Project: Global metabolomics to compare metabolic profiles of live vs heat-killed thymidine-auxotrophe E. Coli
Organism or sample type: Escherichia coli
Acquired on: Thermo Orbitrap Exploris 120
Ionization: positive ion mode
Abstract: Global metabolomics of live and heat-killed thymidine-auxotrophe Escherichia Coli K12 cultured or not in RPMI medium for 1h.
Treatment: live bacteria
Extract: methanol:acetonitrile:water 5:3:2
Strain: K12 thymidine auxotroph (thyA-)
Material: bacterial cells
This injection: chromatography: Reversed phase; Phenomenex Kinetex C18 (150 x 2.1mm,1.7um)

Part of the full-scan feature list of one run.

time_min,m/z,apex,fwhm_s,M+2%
4.08,431.777,3.2e4,2,-
4.09,110.519,6.1e5,2,-
4.09,91.028,8.9e4,3,-
4.09,172.996,8.2e4,2,-
4.09,98.521,6.0e4,5,-
4.09,254.949,5.3e4,12,-
4.09,184.989,5.2e4,3,-
4.09,184.983,4.8e4,4,-
4.09,114.128,3.8e4,4,-
4.09,203.971,3.7e4,3,-
4.09,102.553,3.6e4,4,-
4.09,255.939,3.3e4,2,-
4.09,189.008,3.1e4,2,-
4.09,193.930,8.3e4,18,-
4.09,127.967,6.4e4,3,-
4.09,119.516,4.8e4,6,-
4.09,269.211,4.7e4,14,-
4.09,280.097,4.3e4,4,-
4.09,256.235,3.7e4,3,-
4.09,155.107,2.9e4,1,-
4.10,120.037,1.5e5,3,-
4.10,181.996,1.2e5,4,-
4.10,89.011,1.0e5,3,-
4.10,181.988,6.1e4,3,-
4.10,175.090,4.4e4,6,-
4.10,104.071,3.1e4,3,-
4.10,99.056,7.1e4,10,-
4.10,148.471,6.7e4,6,-
4.10,115.075,5.7e4,16,-
4.10,120.025,5.4e4,1,-
4.10,250.973,3.9e4,4,-
4.10,201.998,3.6e4,5,-
4.10,153.998,2.9e4,3,-
4.10,82.022,6.6e4,12,-
4.10,308.888,5.3e4,2,-
4.10,114.961,4.7e4,5,-
4.10,317.900,3.2e4,3,-
4.11,190.004,7.9e4,10,-
4.11,92.504,7.8e4,8,-
4.11,202.012,7.7e4,7,-
4.11,154.995,6.6e4,3,-
4.11,215.024,5.3e4,12,-
4.11,281.248,5.2e4,6,-
4.11,810.972,3.9e4,4,-
4.11,111.541,3.8e4,6,-
4.11,238.928,3.7e4,14,-
4.11,199.975,3.7e4,1,-
4.11,193.999,3.4e4,4,-
4.11,159.006,2.9e4,4,-
4.11,113.967,6.7e4,7,-
4.11,187.126,4.8e4,4,-
4.11,172.992,4.2e4,8,-
4.11,196.997,3.7e4,14,-
4.11,96.011,3.6e4,4,-
4.12,174.957,6.9e4,6,-
4.12,129.536,5.6e4,3,-
4.12,78.500,5.1e4,4,-
4.12,225.987,4.9e4,3,-
4.12,119.957,4.4e4,6,-
4.12,326.937,3.0e4,3,-
4.12,158.003,5.9e5,8,-
4.12,133.975,8.2e4,4,-
4.12,252.973,5.5e4,4,-
4.12,190.967,5.3e4,8,-
4.12,173.960,4.2e4,6,-
4.12,163.984,3.7e4,3,-
4.12,394.788,3.7e4,11,-
4.12,184.989,3.5e4,2,-
4.12,373.887,3.2e4,4,-
4.13,115.964,5.2e5,4,-
4.13,109.524,2.0e5,4,-
4.13,162.998,1.2e5,21,-
4.13,234.957,1.1e5,19,-
4.13,194.982,6.6e4,14,-
4.13,97.992,5.2e4,8,-
4.13,253.216,4.1e4,8,-
4.13,155.967,3.7e4,3,-
4.14,185.985,7.0e4,11,-
4.14,102.533,5.1e4,4,-
4.14,201.976,3.2e4,9,-
4.14,199.001,3.1e4,7,-
4.14,112.520,2.3e5,6,-
4.14,120.025,6.8e4,2,-
4.14,110.523,6.8e4,3,-
4.14,329.160,6.5e4,6,-
4.14,110.028,4.3e4,2,-
4.14,313.929,3.7e4,4,-
4.14,135.945,3.7e4,4,-
4.15,74.531,4.8e4,2,-
4.15,289.927,4.1e4,7,-
4.15,74.032,3.0e4,5,-
4.15,182.990,6.1e4,2,-
4.15,120.037,5.9e4,3,-
4.15,165.991,5.2e4,4,-
4.15,160.966,4.8e4,7,-
4.15,211.169,3.8e4,3,-
4.15,153.011,3.6e4,2,-
4.15,91.009,6.4e4,3,-
4.15,133.975,6.4e4,1,-
4.15,94.547,5.5e4,4,-
